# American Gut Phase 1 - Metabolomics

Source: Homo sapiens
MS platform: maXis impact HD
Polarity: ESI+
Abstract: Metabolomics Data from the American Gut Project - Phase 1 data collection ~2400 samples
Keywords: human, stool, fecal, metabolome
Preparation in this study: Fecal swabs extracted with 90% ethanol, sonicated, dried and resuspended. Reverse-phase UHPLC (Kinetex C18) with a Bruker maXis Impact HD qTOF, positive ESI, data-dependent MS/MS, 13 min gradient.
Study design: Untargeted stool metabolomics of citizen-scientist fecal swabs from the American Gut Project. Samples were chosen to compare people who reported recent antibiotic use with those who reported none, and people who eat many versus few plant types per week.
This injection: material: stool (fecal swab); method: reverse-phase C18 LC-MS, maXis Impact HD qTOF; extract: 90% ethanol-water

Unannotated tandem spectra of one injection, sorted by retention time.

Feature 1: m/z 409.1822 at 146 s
m/z 175.0476  11; 191.0362  10; 195.1589  11; 244.1201  8; 264.0246  9; 303.1438  11; 307.0064  8; 321.1136  10; 390.2041  9; 391.1396  11; 407.0222  9; 407.1877  116; 407.2309  13; 409.1829  999

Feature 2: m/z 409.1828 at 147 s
m/z 349.1833  99; 350.1874  33; 407.1892  999; 409.1845  930

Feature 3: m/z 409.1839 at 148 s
m/z 349.1822  137; 350.1847  27; 407.1884  999; 409.1844  169

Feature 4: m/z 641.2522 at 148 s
m/z 89.0587  125; 133.0861  201; 134.0906  22; 156.0100  108; 157.0159  36; 177.1118  96; 221.1396  36; 247.1002  24; 271.0306  114; 272.0325  29; 327.1982  29; 371.2269  999; 372.2307  171

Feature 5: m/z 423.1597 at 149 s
m/z 193.0634  26; 207.0492  68; 233.0685  34; 251.0771  28; 252.0817  28; 277.0994  28; 291.1096  35; 310.8929  29; 363.1622  224; 365.1707  50; 421.0908  41; 421.1689  821; 421.2376  30; 423.1577  999

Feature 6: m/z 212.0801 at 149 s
m/z 125.9853  54; 133.0292  56; 139.0535  58; 145.0171  94; 147.0354  61; 161.0649  373; 174.0587  54; 178.9949  52; 183.0760  273; 193.1232  56; 196.0712  52; 207.0250  58; 207.0548  59; 212.0797  999

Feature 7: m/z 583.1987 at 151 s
m/z 188.0714  40; 242.1526  53; 246.1132  52; 303.7979  42; 325.0686  39; 448.1513  46; 463.2385  56; 482.2682  52; 483.2688  119; 504.2520  44; 520.1996  43; 551.1891  49; 581.2284  40; 583.1996  999

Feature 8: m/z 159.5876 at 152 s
m/z 78.9540  434; 97.9653  369; 114.9714  521; 128.0609  586; 128.9482  369; 135.9436  999; 140.1427  478; 142.0569  478; 146.9611  391; 148.0676  608; 151.0186  391

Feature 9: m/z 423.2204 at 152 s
m/z 132.1004  37; 165.1174  47; 240.9372  39; 259.9859  42; 264.1133  44; 326.2031  35; 363.1658  53; 371.3039  52; 380.8507  56; 381.0750  39; 399.0484  39; 406.1890  40; 421.1667  488; 423.2208  999

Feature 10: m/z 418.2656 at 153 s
m/z 89.0594  139; 131.0654  91; 133.0844  160; 173.1029  96; 179.0390  98; 247.0970  589; 249.0954  249; 250.1028  108; 336.1834  999; 337.1922  144; 338.1796  426; 339.1732  98; 353.1917  122; 383.1137  101

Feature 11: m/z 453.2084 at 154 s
m/z 85.1162  11; 130.0786  9; 183.1059  9; 195.1271  11; 225.1062  11; 243.1488  10; 244.0177  9; 276.1221  10; 364.1519  12; 409.2071  10; 420.0592  11; 451.1578  11; 451.2143  109; 453.2099  999

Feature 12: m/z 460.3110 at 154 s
m/z 89.0574  186; 132.1022  36; 133.0862  186; 177.1126  112; 193.0630  103; 273.1126  37; 309.1880  44; 346.1582  48; 415.2539  721; 416.2641  55; 418.1641  37; 423.0685  42; 457.2181  43; 460.3123  999

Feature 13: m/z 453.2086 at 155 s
m/z 393.2096  141; 394.2132  38; 451.2137  999; 453.2104  559

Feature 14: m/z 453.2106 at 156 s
m/z 393.2096  130; 451.2142  999; 453.2121  115

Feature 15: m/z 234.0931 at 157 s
m/z 119.0211  83; 135.0503  118; 137.9672  89; 138.0338  83; 139.0535  89; 146.0411  141; 148.0378  92; 161.0639  227; 165.9941  86; 182.0612  124; 183.0766  179; 207.0482  83; 213.0789  127; 234.0918  999

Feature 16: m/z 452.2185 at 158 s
m/z 393.2081  633; 394.2113  102; 452.2169  999

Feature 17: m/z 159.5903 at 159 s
m/z 90.9352  420; 97.9653  539; 98.0956  719; 99.1016  539; 112.1097  999; 115.9609  360; 129.0664  480; 131.9704  480

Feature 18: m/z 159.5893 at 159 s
m/z 86.0949  820; 98.0986  999; 112.1105  589; 113.1145  375; 113.9651  589; 117.9552  464; 119.0817  464; 128.0276  464; 128.9483  392; 129.0623  571; 132.0703  803; 143.0607  482; 147.0397  482; 153.9562  785

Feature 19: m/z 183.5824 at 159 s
m/z 98.0985  308; 109.0298  341; 116.0715  241; 121.0630  225; 129.0438  308; 131.9733  333; 153.0783  516; 159.9679  999; 161.0842  325; 163.0180  275; 166.0275  241; 178.0298  316; 179.0378  316; 180.0395  308

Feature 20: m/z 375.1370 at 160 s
m/z 117.0585  219; 121.0675  146; 142.0955  89; 150.0353  233; 174.0800  141; 178.0344  103; 180.9941  87; 189.1242  138; 207.0561  179; 208.0615  111; 227.1381  106; 306.1357  97; 357.1375  97; 375.1354  999

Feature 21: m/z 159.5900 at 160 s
m/z 86.0954  749; 97.9705  624; 103.0312  656; 112.1043  874; 115.9832  562; 128.9512  531; 133.0987  968; 135.9331  843; 140.1429  500; 141.9546  687; 146.0745  999; 151.0164  718; 156.0661  531

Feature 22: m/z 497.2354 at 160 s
m/z 123.0444  6; 164.0848  6; 188.0628  6; 194.9466  6; 269.0702  6; 269.1061  7; 287.2001  7; 393.8563  8; 436.2299  6; 479.2104  8; 486.8754  6; 495.2394  71; 495.3955  8; 497.2357  999

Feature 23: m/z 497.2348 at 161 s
m/z 92.0411  6; 226.9794  5; 304.2881  5; 323.1142  7; 329.2292  7; 340.0812  6; 345.1650  6; 437.2095  9; 448.9700  7; 465.3029  6; 473.1864  5; 495.2386  125; 497.2356  999

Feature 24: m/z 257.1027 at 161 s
m/z 89.0582  151; 138.0325  162; 147.0366  452; 160.0489  93; 161.0440  98; 179.0008  263; 182.0608  180; 192.0052  76; 205.0142  101; 223.0290  84; 235.0887  160; 248.0297  102; 249.0401  171; 257.1038  999

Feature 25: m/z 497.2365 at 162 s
m/z 437.2351  148; 438.2390  41; 495.2411  999; 497.2374  355

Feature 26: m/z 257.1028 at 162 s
m/z 87.0431  124; 129.9504  87; 145.0172  117; 147.0360  165; 160.0452  197; 161.0454  93; 168.0549  132; 178.9998  165; 182.0623  100; 203.0644  89; 205.0137  145; 205.0908  89; 211.0842  100; 257.1010  999

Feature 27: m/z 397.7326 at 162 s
m/z 89.0588  507; 133.0836  222; 158.1486  61; 169.0974  163; 177.1082  179; 179.0363  255; 181.0321  72; 191.0448  66; 222.1391  72; 247.0991  673; 249.0924  311; 336.1823  999; 337.1861  174; 338.1825  269

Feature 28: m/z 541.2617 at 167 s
m/z 481.2610  69; 482.2622  23; 483.2612  13; 539.2684  443; 539.4492  9; 541.2620  999

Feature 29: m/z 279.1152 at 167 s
m/z 89.0613  75; 120.0831  75; 138.0341  81; 147.0364  566; 159.9645  79; 160.0447  450; 179.0356  999; 180.0375  120; 181.0331  205; 182.0570  81; 205.0164  214; 247.0439  117; 249.0420  132; 257.1019  149

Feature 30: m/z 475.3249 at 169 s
m/z 131.0714  21; 177.1114  40; 179.0421  26; 180.1002  20; 184.0406  21; 234.1015  20; 243.1137  25; 276.1906  22; 351.1362  27; 451.7430  23; 459.2761  104; 460.2876  28; 468.9275  23; 475.3256  999

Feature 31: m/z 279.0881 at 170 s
m/z 87.0443  27; 120.9528  22; 144.0688  26; 146.0412  24; 179.0371  659; 180.0372  89; 181.0326  73; 183.0977  22; 196.0811  29; 205.0911  23; 207.0792  22; 218.1272  22; 261.1493  24; 279.0891  999

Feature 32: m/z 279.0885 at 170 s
m/z 101.0575  31; 115.0464  21; 149.0209  41; 161.0644  21; 161.9993  25; 179.0371  498; 180.0402  79; 181.0339  159; 183.0761  29; 204.0734  21; 205.0894  39; 220.0807  27; 261.0752  27; 279.0882  999

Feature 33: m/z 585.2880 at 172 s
m/z 211.0257  13; 525.2874  64; 526.2955  15; 583.2928  480; 585.2883  999

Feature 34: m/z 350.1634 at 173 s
m/z 130.1255  69; 131.0126  52; 136.0740  53; 172.1301  176; 173.1402  56; 179.0362  339; 185.0515  58; 205.0520  62; 229.0379  192; 237.1608  53; 247.0983  395; 254.1263  58; 329.0674  136; 350.1617  999

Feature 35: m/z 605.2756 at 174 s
m/z 133.0801  67; 149.1369  46; 187.0776  45; 219.0865  45; 247.1140  51; 261.1305  58; 265.0301  43; 304.2244  52; 327.0748  45; 329.0197  49; 396.0183  55; 547.3254  65; 589.3332  45; 605.2698  999

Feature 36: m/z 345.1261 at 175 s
m/z 150.0368  182; 178.0317  999; 179.0349  96; 180.0296  31; 209.0719  52; 220.0960  49; 314.0837  94; 345.1270  621

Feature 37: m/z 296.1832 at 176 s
m/z 80.0535  205; 87.0427  53; 89.0590  999; 90.0621  72; 102.0670  279; 111.0712  47; 124.0792  187; 131.0706  43; 133.0847  924; 134.0899  146; 146.0947  110; 155.0988  266; 177.1111  496; 221.1369  108

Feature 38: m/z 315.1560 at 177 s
m/z 89.0578  38; 145.0178  31; 178.0330  28; 183.0745  26; 189.0438  41; 196.0861  38; 207.0519  44; 218.0982  27; 227.1026  27; 233.0667  40; 251.0806  40; 277.0950  44; 293.1441  157; 315.1561  999

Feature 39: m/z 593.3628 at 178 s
m/z 87.0424  55; 89.0589  612; 133.0848  742; 134.0892  46; 177.1115  455; 178.1146  44; 221.1381  152; 265.1649  70; 309.1887  72; 353.2164  43; 503.3067  48; 547.3311  44; 591.3587  999; 593.3613  71

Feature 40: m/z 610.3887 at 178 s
m/z 87.0443  30; 89.0589  326; 131.0686  22; 133.0844  336; 177.1115  93; 178.1158  28; 221.1352  30; 265.1640  26; 547.3328  21; 591.3589  409; 592.3624  111; 608.3859  999; 610.3900  71

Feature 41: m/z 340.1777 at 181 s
m/z 89.0584  16; 120.0443  7; 133.0848  14; 134.0896  9; 144.0760  21; 166.0934  6; 177.1079  12; 188.1061  10; 221.1203  6; 232.1296  9; 315.6567  6; 337.6718  9; 338.1730  42; 340.1780  999

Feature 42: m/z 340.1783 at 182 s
m/z 89.0607  11; 150.0354  9; 158.1532  13; 166.0829  9; 175.0968  13; 178.0360  13; 226.1451  8; 255.0858  8; 317.1677  8; 317.2972  14; 337.6770  16; 338.1693  26; 338.6772  16; 340.1793  999

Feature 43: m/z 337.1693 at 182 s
m/z 89.0580  276; 133.0861  126; 144.0776  48; 158.1519  48; 166.0886  106; 174.0760  50; 177.1120  78; 188.1014  71; 207.0534  48; 210.1147  93; 233.0691  54; 277.0944  56; 315.1573  72; 337.1710  999

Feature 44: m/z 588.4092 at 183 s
m/z 126.0338  47; 155.0692  46; 187.0892  42; 255.2109  39; 259.0070  46; 309.1868  51; 348.1633  41; 410.2348  42; 464.1662  38; 522.8865  61; 549.2248  38; 567.2345  46; 575.9691  51; 588.4107  999

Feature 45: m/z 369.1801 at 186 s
m/z 87.0412  56; 89.0602  231; 103.0391  170; 116.0672  61; 133.0869  154; 146.0960  100; 151.0647  63; 173.0275  60; 181.9837  67; 204.0762  68; 221.1354  74; 233.1398  61; 367.1763  223; 369.1810  999

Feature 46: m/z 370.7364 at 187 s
m/z 80.0535  159; 89.0584  999; 102.0659  101; 124.0805  119; 133.0844  763; 144.0773  148; 155.0976  262; 166.0905  126; 177.1111  597; 188.1042  81; 199.1234  210; 221.1386  242; 265.1663  80; 362.2206  95

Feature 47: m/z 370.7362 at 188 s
m/z 89.0587  999; 102.0668  137; 124.0805  108; 133.0847  852; 144.0777  90; 155.0990  192; 166.0894  87; 177.1115  504; 188.1049  76; 199.1250  120; 221.1386  221; 243.1516  72; 265.1652  64; 362.2225  124

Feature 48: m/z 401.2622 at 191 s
m/z 89.0585  999; 133.0845  957; 144.0746  163; 155.1015  105; 166.0899  202; 177.1104  600; 188.1024  387; 210.1157  184; 221.1372  333; 243.1525  120; 384.2374  642; 392.7509  144; 395.2265  194; 399.2068  124

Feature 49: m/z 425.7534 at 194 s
m/z 89.0584  999; 90.0624  140; 133.0855  994; 144.0776  431; 166.0902  385; 177.1124  446; 188.1028  551; 210.1156  320; 221.1387  179; 232.1286  252; 254.1454  192; 406.2503  281; 417.2402  482; 417.7426  244

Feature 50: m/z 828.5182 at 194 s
m/z 89.0584  274; 90.0611  26; 131.0724  27; 133.0848  337; 134.0899  38; 177.1146  91; 221.1399  29; 265.1646  19; 309.1865  27; 718.6465  19; 811.4990  138; 812.4359  20; 812.4931  54; 828.5201  999

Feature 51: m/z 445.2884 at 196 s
m/z 89.0589  885; 124.0796  116; 133.0848  999; 144.0764  194; 166.0896  217; 177.1115  349; 188.1047  214; 210.1183  180; 221.1376  343; 254.1402  253; 428.2654  269; 439.2526  362; 443.2390  310; 443.7386  181

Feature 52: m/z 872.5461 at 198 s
m/z 89.0582  294; 117.0962  96; 133.0834  210; 134.0919  73; 175.0932  88; 177.1088  184; 235.1241  84; 405.2519  77; 630.7656  75; 832.2474  73; 855.5235  94; 869.5137  75; 870.5333  84; 872.5397  999

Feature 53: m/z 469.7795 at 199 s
m/z 89.0584  876; 133.0845  999; 144.0773  270; 166.0904  192; 177.1129  454; 188.1023  370; 210.1173  133; 221.1424  212; 232.1319  196; 254.1424  199; 450.2817  219; 461.2678  431; 461.7688  235; 469.7778  268

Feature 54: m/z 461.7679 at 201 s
m/z 80.0543  101; 87.0428  125; 89.0588  999; 133.0847  647; 144.0765  107; 166.0914  171; 177.1126  325; 188.1009  149; 199.1232  109; 210.1178  155; 221.1383  157; 232.1335  127; 243.1504  105; 254.1422  102

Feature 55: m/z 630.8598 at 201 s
m/z 87.0425  618; 89.0596  718; 133.0867  635; 155.1033  348; 177.1109  386; 437.2381  353; 558.3395  270; 611.3596  458; 612.3594  287; 621.3602  315; 622.3420  999; 622.8482  761; 623.3528  701; 630.8580  475

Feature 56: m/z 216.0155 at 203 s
m/z 126.9714  37; 137.0157  60; 148.9773  31; 149.0227  37; 165.0113  378; 166.0179  483; 185.0224  51; 185.1047  45; 187.1159  40; 200.1732  57; 214.2157  47; 216.0171  999

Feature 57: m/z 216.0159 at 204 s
m/z 137.0140  44; 138.0099  25; 165.0128  208; 166.0192  461; 166.0886  16; 167.0206  72; 168.0241  19; 174.9565  52; 180.9191  25; 189.0729  21; 199.1427  24; 212.8350  18; 216.0155  999

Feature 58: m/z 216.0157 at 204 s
m/z 88.0747  25; 131.0878  23; 134.0500  16; 137.0182  32; 165.0118  167; 166.0190  285; 168.0158  29; 182.9056  11; 194.9446  12; 197.1422  16; 198.1863  17; 202.9674  16; 214.2151  13; 216.0155  999

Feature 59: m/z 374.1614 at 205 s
m/z 150.0363  177; 151.0401  36; 178.0314  999; 179.0345  93; 180.0286  34; 223.0900  30; 328.0995  77; 374.1614  132

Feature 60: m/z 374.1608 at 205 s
m/z 150.0364  155; 151.0389  24; 178.0314  999; 179.0342  128; 180.0276  40; 223.0909  38; 328.1000  87; 329.1025  22; 374.1607  233
